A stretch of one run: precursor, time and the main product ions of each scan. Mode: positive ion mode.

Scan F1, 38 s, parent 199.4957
[80.9805, 22]|[82.9037, 23]|[114.1057, 27]|[117.9904, 42]|[118.0348, 35]|[136.0011, 999]|[136.0455, 29]|[154.0117, 609]|[157.9381, 49]|[159.0173, 106]|
[177.0280, 102]|[190.0439, 28]

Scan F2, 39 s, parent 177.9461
[80.9481, 999]|[82.0266, 902]|[82.9451, 519]|[88.0218, 22]|[104.0706, 31]|[118.9918, 29]|[119.0359, 45]|[136.0012, 85]|[136.8836, 31]|[137.0027, 496]|
[154.0116, 62]|[155.0130, 419]|[159.9358, 52]|[160.0190, 34]|[160.0631, 35]

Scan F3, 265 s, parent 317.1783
[81.0700, 97]|[83.0492, 68]|[85.0649, 55]|[93.0699, 86]|[95.0491, 101]|[95.0855, 105]|[103.0755, 62]|[107.0856, 73]|[111.0805, 52]|[113.0595, 53]|
[121.0649, 95]|[123.0805, 53]|[123.1170, 82]|[133.1015, 53]|[135.0806, 100]|[137.0603, 51]|[153.0907, 54]|[159.0807, 55]|[159.1167, 56]|[161.0959, 67]|
[173.1322, 97]|[181.0858, 58]|[189.0912, 58]|[195.1012, 50]|[229.0880, 65]|[256.1327, 55]|[299.1360, 86]|[317.1798, 999]

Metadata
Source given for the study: environmental samples
Mass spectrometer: Q Exactive
Material: reef water dissolved organic matter
Setting: coral reef
Study: Moorea2021 Diel PearlJam Recharge
MassIVE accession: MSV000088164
